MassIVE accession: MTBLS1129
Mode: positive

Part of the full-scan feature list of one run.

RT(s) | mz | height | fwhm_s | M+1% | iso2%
397 | 441.207 | 2.0e4 | 4 | 19 | -
397 | 446.301 | 1.7e4 | 4 | 21 | -
397 | 501.230 | 1.5e4 | 3 | - | -
397 | 270.609 | 1.5e4 | 4 | 27 | -
397 | 465.921 | 1.4e4 | 3 | - | -
397 | 365.303 | 1.3e4 | 3 | - | -
397 | 565.255 | 1.2e4 | 5 | 28 | -
397 | 244.149 | 1.1e4 | 4 | 52 | -
397 | 502.763 | 1.1e4 | 4 | 16 | -
397 | 570.246 | 7.1e3 | 4 | - | -
397 | 486.520 | 6.4e3 | 3 | - | -
397 | 733.912 | 5.6e3 | 3 | 81 | -
397 | 494.774 | 5.0e3 | 3 | 42 | -
397 | 922.525 | 4.9e3 | 3 | 46 | -
397 | 459.438 | 4.2e3 | 3 | - | -
397 | 482.234 | 2.8e4 | 4 | - | -
397 | 965.564 | 2.6e4 | 3 | 46 | 15
397 | 504.304 | 2.3e4 | 3 | 56 | -
397 | 310.309 | 2.0e4 | 4 | 22 | -
397 | 520.234 | 1.4e4 | 4 | 47 | 48
397 | 390.276 | 1.1e4 | 4 | 25 | -
397 | 927.616 | 7.2e3 | 3 | 50 | -
397 | 244.645 | 6.7e3 | 2 | 32 | -
397 | 475.799 | 6.7e3 | 3 | - | -
397 | 358.174 | 4.2e3 | 5 | 49 | -
397 | 949.586 | 4.1e3 | 3 | 69 | 34
398 | 272.656 | 3.8e4 | 3 | 30 | -
398 | 532.382 | 2.9e4 | 3 | - | -
398 | 443.249 | 2.8e4 | 4 | - | -
398 | 244.146 | 1.1e4 | 3 | 52 | -
398 | 505.315 | 1.1e4 | 3 | 48 | -
398 | 440.409 | 6.2e3 | 3 | 32 | -
398 | 273.667 | 2.7e4 | 2 | 25 | -
398 | 525.314 | 3.8e4 | 3 | 45 | -
398 | 358.367 | 2.8e4 | 3 | 21 | 5
398 | 506.589 | 1.4e4 | 3 | - | -
398 | 494.321 | 9.0e3 | 5 | - | -
398 | 548.795 | 8.2e3 | 2 | - | -
398 | 614.445 | 3.9e3 | 3 | - | -
399 | 586.326 | 2.6e4 | 3 | 22 | -
399 | 511.278 | 1.9e4 | 2 | - | -
399 | 570.598 | 1.8e4 | 2 | - | -
399 | 632.322 | 1.5e4 | 3 | 30 | -
399 | 655.330 | 1.3e4 | 3 | 25 | -
399 | 614.451 | 4.1e3 | 3 | - | -
399 | 285.674 | 1.1e4 | 3 | 49 | -
399 | 485.787 | 9.3e3 | 3 | - | -
399 | 969.563 | 6.1e3 | 2 | - | -
399 | 468.699 | 6.0e3 | 2 | - | -
399 | 590.314 | 4.8e3 | 4 | - | -
399 | 253.633 | 3.8e4 | 3 | 25 | -
399 | 468.531 | 3.3e4 | 3 | - | -
399 | 463.213 | 1.8e4 | 3 | - | -
399 | 335.639 | 5.6e3 | 3 | 36 | -
399 | 296.294 | 4.7e3 | 3 | - | -
399 | 527.316 | 4.7e3 | 3 | 78 | -
399 | 262.637 | 7.0e3 | 3 | - | -
400 | 368.352 | 2.8e4 | 3 | - | -
400 | 736.482 | 8.5e3 | 3 | 36 | -
400 | 375.249 | 6.1e3 | 3 | - | -
400 | 470.384 | 1.6e4 | 3 | 33 | -
400 | 536.371 | 6.2e3 | 4 | - | -
400 | 370.354 | 4.4e3 | 20 | - | -
400 | 81.520 | 2.0e4 | 31 | - | -
400 | 617.311 | 5.7e3 | 2 | 32 | -
400 | 532.576 | 4.0e3 | 2 | - | -
401 | 283.661 | 1.2e4 | 3 | - | -
401 | 473.262 | 1.1e4 | 3 | 26 | -
401 | 316.632 | 7.1e3 | 3 | 32 | -
401 | 492.345 | 6.9e3 | 3 | - | -
401 | 510.766 | 6.6e3 | 2 | - | -
401 | 435.283 | 4.1e3 | 4 | - | -
401 | 594.309 | 1.8e4 | 3 | 27 | 8
401 | 391.245 | 1.2e4 | 3 | 24 | -
401 | 506.810 | 5.7e3 | 5 | - | -
401 | 611.297 | 4.8e3 | 3 | - | -
401 | 123.040 | 8.2e3 | 31 | - | -
401 | 331.261 | 6.1e3 | 3 | 20 | -
401 | 478.328 | 4.0e3 | 4 | - | -
402 | 692.457 | 7.8e3 | 4 | 37 | -
402 | 395.277 | 4.4e3 | 7 | - | -
402 | 97.991 | 1.9e4 | 31 | - | -
402 | 394.350 | 6.9e3 | 4 | - | -
402 | 722.502 | 3.8e3 | 5 | 50 | 28
402 | 350.325 | 2.6e4 | 3 | 21 | -
402 | 151.096 | 1.1e4 | 3 | - | -
402 | 343.224 | 8.5e3 | 3 | 22 | -
402 | 330.245 | 6.3e3 | 4 | - | -
402 | 440.375 | 6.2e3 | 4 | 31 | -
402 | 345.196 | 5.8e3 | 3 | - | -
402 | 389.220 | 5.1e3 | 3 | - | -
402 | 366.321 | 4.1e3 | 3 | - | -
403 | 150.099 | 5.6e3 | 4 | - | -
403 | 259.634 | 5.3e3 | 3 | - | -
403 | 270.609 | 9.9e3 | 6 | - | -
403 | 965.565 | 4.7e3 | 4 | 46 | -
403 | 461.225 | 4.3e3 | 3 | - | -
403 | 228.233 | 3.0e4 | 3 | - | -
403 | 483.287 | 1.9e4 | 3 | 54 | -
403 | 464.818 | 1.9e4 | 3 | - | -
403 | 465.538 | 1.3e4 | 3 | - | -
403 | 478.389 | 7.7e3 | 2 | 35 | -
403 | 465.815 | 5.6e3 | 3 | - | -
403 | 542.444 | 5.3e3 | 3 | - | -
403 | 244.146 | 5.2e3 | 6 | 21 | -
404 | 475.295 | 6.5e3 | 5 | 34 | -
404 | 252.640 | 6.3e3 | 4 | - | -
404 | 542.438 | 5.5e3 | 4 | - | -
404 | 678.479 | 5.4e3 | 5 | 40 | -
404 | 570.245 | 5.4e3 | 3 | - | -
404 | 156.041 | 5.0e3 | 31 | - | -
404 | 280.653 | 4.8e3 | 4 | 44 | -
404 | 490.265 | 7.3e3 | 2 | - | -
404 | 477.289 | 6.3e3 | 4 | 65 | -
404 | 319.224 | 4.3e3 | 4 | - | -
404 | 447.218 | 8.3e3 | 5 | - | -
404 | 273.663 | 6.7e3 | 3 | - | -
404 | 648.432 | 6.5e3 | 4 | 32 | -
404 | 528.342 | 2.4e4 | 4 | - | -
404 | 245.635 | 1.9e4 | 5 | 30 | -
404 | 452.530 | 8.3e3 | 3 | - | -
404 | 634.453 | 7.1e3 | 5 | 34 | -
404 | 516.342 | 5.6e3 | 2 | - | -
404 | 435.291 | 4.1e3 | 4 | 39 | -
405 | 474.295 | 1.8e4 | 4 | - | -
405 | 280.300 | 4.5e3 | 2 | - | -
405 | 217.107 | 4.1e3 | 3 | - | -
406 | 167.012 | 7.7e3 | 23 | - | -
406 | 604.404 | 5.7e3 | 4 | 35 | -
406 | 82.014 | 3.9e3 | 27 | - | -
406 | 516.309 | 9.4e3 | 3 | 22 | -
406 | 590.425 | 7.9e3 | 5 | 36 | -
406 | 489.229 | 6.5e3 | 4 | - | -
406 | 476.311 | 6.4e3 | 4 | - | -
406 | 353.305 | 5.5e3 | 4 | - | -
407 | 266.638 | 9.6e3 | 3 | - | -
407 | 546.400 | 8.6e3 | 5 | 31 | -
407 | 61.008 | 6.8e3 | 31 | - | -
407 | 349.275 | 5.2e3 | 3 | - | -
407 | 427.302 | 4.3e3 | 3 | - | -
408 | 677.337 | 4.9e3 | 3 | 39 | -
408 | 427.305 | 4.6e3 | 13 | - | -
408 | 558.352 | 4.0e4 | 3 | 23 | -
408 | 512.311 | 2.4e4 | 2 | 20 | -
408 | 287.662 | 2.4e4 | 4 | 29 | -
408 | 264.640 | 1.8e4 | 4 | 25 | -
408 | 485.233 | 1.7e4 | 3 | - | -
408 | 490.557 | 1.0e4 | 2 | - | -
408 | 528.277 | 9.9e3 | 2 | 25 | -
408 | 534.390 | 9.3e3 | 3 | 28 | -
408 | 560.379 | 6.7e3 | 4 | 28 | -
408 | 184.002 | 6.5e3 | 12 | - | -
408 | 394.273 | 4.8e3 | 3 | - | -
408 | 620.324 | 4.1e3 | 4 | - | -
408 | 355.283 | 3.5e4 | 3 | 20 | -
408 | 264.644 | 1.6e4 | 4 | 29 | -
408 | 112.977 | 6.5e3 | 31 | - | -
408 | 467.222 | 5.0e3 | 3 | - | -
409 | 142.977 | 1.6e4 | 29 | - | -
409 | 478.328 | 5.2e3 | 7 | 23 | -
409 | 502.374 | 5.1e3 | 5 | 23 | -
409 | 343.286 | 4.6e3 | 7 | - | -
409 | 394.268 | 4.2e3 | 3 | - | -
409 | 644.377 | 1.4e4 | 4 | 29 | 8
409 | 128.019 | 4.8e3 | 29 | - | -
409 | 341.667 | 4.3e3 | 4 | - | -
409 | 463.302 | 5.1e3 | 4 | - | -
409 | 285.667 | 4.7e3 | 3 | - | -
410 | 523.235 | 1.3e4 | 6 | - | -
410 | 110.008 | 9.9e3 | 30 | - | -
410 | 554.354 | 4.0e3 | 3 | 28 | -
410 | 449.280 | 3.3e4 | 14 | - | -
410 | 507.269 | 1.5e4 | 5 | 29 | -
410 | 262.120 | 1.1e4 | 6 | 26 | -
410 | 360.254 | 7.4e3 | 3 | - | -
410 | 419.273 | 6.1e3 | 5 | 32 | -
410 | 375.250 | 5.3e3 | 7 | - | -
410 | 313.274 | 2.0e4 | 5 | 17 | -
410 | 143.995 | 9.0e3 | 29 | - | -
410 | 185.117 | 4.9e3 | 4 | - | -
410 | 158.027 | 2.3e4 | 31 | - | -
410 | 399.260 | 3.8e3 | 20 | - | -
411 | 472.398 | 2.0e4 | 4 | 25 | 6
411 | 447.218 | 2.0e4 | 3 | 17 | -
411 | 360.361 | 1.0e4 | 3 | 25 | -
411 | 280.300 | 1.1e4 | 3 | - | -
411 | 470.234 | 5.9e3 | 3 | - | -
411 | 452.699 | 5.4e3 | 2 | - | -
411 | 488.244 | 4.8e3 | 2 | - | -
411 | 254.637 | 4.4e3 | 3 | 43 | -
411 | 431.254 | 4.2e3 | 3 | - | -
411 | 574.387 | 3.7e4 | 3 | 26 | -
411 | 306.671 | 7.3e3 | 3 | 40 | -
411 | 553.252 | 4.3e3 | 3 | - | -
412 | 596.368 | 1.4e4 | 3 | 29 | -
412 | 324.290 | 9.8e3 | 3 | 22 | -
412 | 346.269 | 7.0e3 | 3 | - | -
412 | 466.328 | 4.4e3 | 4 | - | -
412 | 370.270 | 3.9e3 | 2 | - | -
412 | 428.745 | 1.0e4 | 2 | - | -
412 | 391.281 | 5.9e3 | 3 | 38 | -
412 | 234.040 | 4.5e3 | 22 | - | -
412 | 486.794 | 4.2e3 | 3 | - | -
412 | 516.344 | 1.7e4 | 3 | 22 | -
413 | 477.230 | 3.6e4 | 3 | 17 | -
413 | 725.555 | 2.4e4 | 5 | - | -
413 | 810.595 | 6.5e3 | 12 | 38 | -
413 | 273.163 | 6.3e3 | 4 | - | -
413 | 781.548 | 4.6e3 | 6 | - | -
413 | 722.516 | 3.8e3 | 4 | 56 | -
413 | 482.548 | 3.9e4 | 3 | 5 | -
413 | 501.298 | 1.5e4 | 2 | 48 | -
413 | 566.275 | 9.1e3 | 3 | 36 | -
413 | 538.243 | 8.5e3 | 3 | 29 | 41
413 | 518.257 | 7.8e3 | 4 | - | -
413 | 310.310 | 7.6e3 | 3 | 23 | -
413 | 273.166 | 7.1e3 | 4 | - | -
413 | 269.643 | 5.2e3 | 4 | - | -
413 | 302.614 | 5.1e3 | 4 | 28 | -
413 | 482.722 | 5.1e3 | 2 | - | -
413 | 588.254 | 4.7e3 | 4 | - | -
413 | 788.609 | 4.5e3 | 2 | - | -
413 | 867.541 | 4.3e3 | 5 | - | -
413 | 330.246 | 9.3e3 | 4 | - | -
413 | 285.241 | 6.1e3 | 3 | - | -
413 | 498.417 | 5.9e3 | 3 | 31 | -
413 | 461.261 | 4.0e3 | 3 | - | -
414 | 440.374 | 4.0e3 | 2 | - | -
414 | 522.326 | 1.4e4 | 2 | 48 | -
414 | 562.327 | 2.2e4 | 3 | 27 | 10
414 | 546.593 | 1.4e4 | 2 | - | -
414 | 631.329 | 1.3e4 | 3 | 24 | -
414 | 487.279 | 1.0e4 | 3 | - | -
414 | 524.785 | 8.4e3 | 2 | - | -
414 | 282.673 | 8.3e3 | 3 | 36 | -
414 | 364.254 | 6.6e3 | 3 | - | -
414 | 324.146 | 4.4e3 | 3 | - | -
414 | 273.670 | 3.9e3 | 3 | - | -
415 | 608.323 | 2.4e4 | 3 | 30 | -
415 | 184.072 | 2.0e4 | 3 | - | -
415 | 476.369 | 1.1e4 | 3 | 25 | -
415 | 240.099 | 8.9e3 | 4 | - | -
415 | 454.606 | 8.8e3 | 2 | - | -
415 | 625.313 | 7.2e3 | 2 | 44 | -
415 | 543.342 | 5.4e3 | 3 | 63 | -
415 | 512.307 | 4.8e3 | 3 | - | -
415 | 438.299 | 4.8e3 | 5 | - | -
415 | 294.186 | 4.5e3 | 3 | 50 | -
415 | 315.650 | 4.0e3 | 3 | 41 | -
415 | 614.336 | 3.8e3 | 2 | - | -
415 | 264.644 | 3.8e3 | 4 | - | -
415 | 592.346 | 3.8e3 | 3 | 45 | -
415 | 323.638 | 8.7e3 | 3 | 41 | -
415 | 290.669 | 7.6e3 | 3 | 30 | -
415 | 460.323 | 4.0e3 | 3 | - | -
416 | 140.998 | 1.3e4 | 30 | - | -
416 | 115.963 | 7.7e3 | 30 | - | -
416 | 134.116 | 4.6e3 | 22 | - | -
417 | 125.084 | 6.7e3 | 22 | - | -
417 | 217.104 | 6.4e3 | 14 | - | -
417 | 371.766 | 5.6e3 | 22 | - | -
417 | 450.289 | 4.5e3 | 7 | - | -
417 | 400.377 | 9.2e3 | 3 | 23 | -
417 | 605.551 | 6.8e3 | 30 | - | -
417 | 627.534 | 5.4e3 | 24 | 45 | -
417 | 239.966 | 4.3e3 | 19 | - | -
417 | 381.298 | 4.2e3 | 4 | - | -
417 | 399.769 | 9.7e3 | 22 | 18 | -
417 | 125.087 | 6.5e3 | 4 | - | -
417 | 258.643 | 4.3e3 | 3 | - | -
418 | 229.139 | 5.2e3 | 7 | - | -
418 | 301.074 | 4.2e3 | 24 | - | -
418 | 309.203 | 1.1e4 | 3 | - | -
418 | 225.911 | 9.0e3 | 22 | 15 | -
418 | 343.288 | 7.0e3 | 5 | - | -
418 | 500.310 | 4.5e3 | 3 | - | -
418 | 149.081 | 4.0e3 | 22 | - | -
418 | 371.265 | 1.2e4 | 15 | - | -
418 | 91.504 | 9.4e3 | 29 | - | -
418 | 625.391 | 6.5e3 | 7 | - | -
418 | 185.113 | 6.1e3 | 22 | - | -
418 | 234.040 | 6.0e3 | 5 | - | -
418 | 282.635 | 5.3e3 | 3 | - | -
418 | 406.265 | 4.6e3 | 25 | - | -
418 | 398.761 | 4.2e3 | 10 | - | -
419 | 90.507 | 2.2e4 | 30 | - | -
419 | 526.312 | 1.5e4 | 3 | 27 | -
419 | 184.003 | 6.0e3 | 3 | - | -
419 | 413.271 | 5.6e3 | 9 | - | -
419 | 564.262 | 4.0e3 | 4 | - | -
419 | 297.239 | 4.0e3 | 4 | - | -
419 | 100.510 | 4.0e3 | 23 | - | -
419 | 354.287 | 3.9e3 | 5 | - | -
419 | 99.512 | 8.5e3 | 23 | - | -
419 | 184.984 | 7.6e3 | 22 | - | -
419 | 548.295 | 5.4e3 | 3 | 27 | -
419 | 530.321 | 6.0e3 | 2 | - | -
419 | 273.646 | 5.0e3 | 2 | - | -
419 | 520.372 | 4.0e3 | 2 | - | -
420 | 367.320 | 2.2e4 | 3 | 22 | -
420 | 387.206 | 2.0e4 | 2 | 19 | -
420 | 413.266 | 5.2e3 | 2 | - | -
420 | 448.291 | 1.1e4 | 2 | - | -
420 | 171.103 | 9.1e3 | 3 | - | -
420 | 286.245 | 8.7e3 | 3 | - | -
420 | 191.616 | 8.2e3 | 3 | 27 | -
420 | 180.110 | 4.5e3 | 2 | - | -
420 | 808.580 | 3.3e4 | 2 | 43 | -
420 | 780.547 | 2.9e4 | 2 | 43 | -
420 | 516.347 | 1.1e4 | 4 | 23 | -
420 | 867.538 | 9.8e3 | 2 | 49 | -
420 | 806.565 | 9.7e3 | 2 | 39 | -
420 | 628.382 | 8.9e3 | 3 | 34 | -
420 | 588.257 | 6.6e3 | 2 | - | -
420 | 294.672 | 5.6e3 | 3 | - | -
420 | 403.234 | 5.1e3 | 2 | - | -
420 | 811.599 | 4.3e3 | 4 | - | -
420 | 822.519 | 4.3e3 | 2 | - | -
421 | 566.277 | 2.7e4 | 3 | 30 | -
421 | 411.762 | 2.6e4 | 2 | 39 | -
421 | 583.266 | 7.1e3 | 3 | 31 | -
421 | 302.615 | 6.2e3 | 3 | - | -
421 | 620.194 | 4.5e3 | 3 | - | -
421 | 403.772 | 4.3e3 | 2 | - | -
421 | 518.255 | 2.4e4 | 4 | - | -
421 | 520.774 | 1.6e4 | 3 | - | -
421 | 512.282 | 1.2e4 | 3 | 73 | -
421 | 529.256 | 1.1e4 | 2 | 55 | -
421 | 705.583 | 1.1e4 | 7 | 31 | -
421 | 504.712 | 1.0e4 | 2 | - | -
421 | 271.984 | 9.2e3 | 4 | - | -
421 | 752.939 | 8.3e3 | 3 | 94 | -
421 | 367.179 | 6.8e3 | 4 | 38 | -
421 | 993.594 | 6.1e3 | 2 | 123 | -
421 | 281.151 | 5.6e3 | 4 | - | -
421 | 579.267 | 5.3e3 | 4 | - | -
421 | 495.237 | 5.0e3 | 4 | - | -
421 | 577.248 | 4.8e3 | 3 | - | -
421 | 510.283 | 3.8e3 | 2 | - | -
422 | 485.152 | 2.8e4 | 2 | - | -
422 | 760.929 | 2.7e4 | 3 | 79 | -
422 | 261.650 | 2.1e4 | 4 | - | -
422 | 464.703 | 2.0e4 | 2 | - | -
422 | 500.244 | 1.8e4 | 4 | - | -
422 | 940.530 | 1.6e4 | 3 | 45 | -
422 | 958.541 | 1.6e4 | 3 | 44 | -
422 | 290.138 | 1.5e4 | 5 | - | -
422 | 501.527 | 1.2e4 | 2 | - | -
422 | 252.649 | 1.1e4 | 4 | 35 | -
422 | 443.252 | 9.7e3 | 4 | - | -
422 | 503.293 | 8.1e3 | 3 | 35 | -
422 | 262.637 | 7.1e3 | 2 | - | -
422 | 262.156 | 5.5e3 | 2 | - | -
422 | 770.412 | 5.4e3 | 3 | 85 | -
422 | 485.459 | 4.8e3 | 1 | - | -
422 | 897.491 | 4.4e3 | 2 | - | -
422 | 942.551 | 4.4e3 | 3 | - | -
422 | 268.626 | 4.1e3 | 3 | - | -
422 | 915.496 | 4.0e3 | 2 | 48 | -
422 | 974.620 | 3.9e3 | 2 | 136 | -
422 | 421.271 | 3.0e4 | 3 | 22 | -
422 | 486.778 | 1.5e4 | 2 | - | -
422 | 341.639 | 1.2e4 | 2 | - | -
422 | 963.956 | 7.9e3 | 2 | - | -
422 | 459.220 | 7.7e3 | 3 | - | -
422 | 424.771 | 3.8e3 | 3 | - | -
422 | 773.962 | 4.8e3 | 3 | 92 | -
423 | 781.949 | 1.4e4 | 3 | 76 | -
423 | 531.307 | 2.9e4 | 3 | 49 | -
423 | 184.072 | 2.9e4 | 4 | - | -
423 | 528.911 | 2.4e4 | 1 | - | -
423 | 273.670 | 1.5e4 | 2 | - | -
423 | 500.799 | 1.2e4 | 3 | - | -
423 | 522.556 | 1.0e4 | 2 | - | -
423 | 159.947 | 4.3e3 | 6 | - | -
423 | 982.576 | 4.1e3 | 2 | 56 | -
423 | 530.142 | 1.4e4 | 2 | - | -
423 | 533.303 | 1.0e4 | 2 | 34 | -
423 | 291.646 | 1.0e4 | 4 | 35 | -
423 | 491.795 | 8.6e3 | 3 | 51 | -
423 | 532.807 | 5.4e3 | 3 | - | -
423 | 558.356 | 4.6e3 | 3 | - | -
423 | 787.002 | 4.0e3 | 3 | 67 | -
424 | 282.673 | 3.6e4 | 3 | 26 | -
424 | 805.026 | 3.5e4 | 3 | 94 | -
424 | 535.858 | 2.3e4 | 3 | 11 | -
424 | 294.188 | 2.1e4 | 3 | 42 | -
424 | 311.164 | 1.2e4 | 4 | 36 | -
424 | 794.991 | 9.7e3 | 3 | 94 | -
424 | 295.185 | 5.0e3 | 4 | - | -
424 | 552.332 | 2.5e4 | 3 | 43 | -
424 | 535.357 | 2.0e4 | 2 | 35 | -
424 | 541.294 | 1.1e4 | 4 | 53 | -
424 | 797.035 | 7.5e3 | 3 | 104 | -
424 | 312.159 | 6.1e3 | 4 | 31 | -
424 | 272.659 | 5.9e3 | 4 | - | -
424 | 177.957 | 5.8e3 | 7 | - | -
424 | 289.647 | 5.2e3 | 3 | - | -
424 | 314.031 | 4.1e3 | 4 | - | -
424 | 554.334 | 1.4e4 | 3 | 54 | -
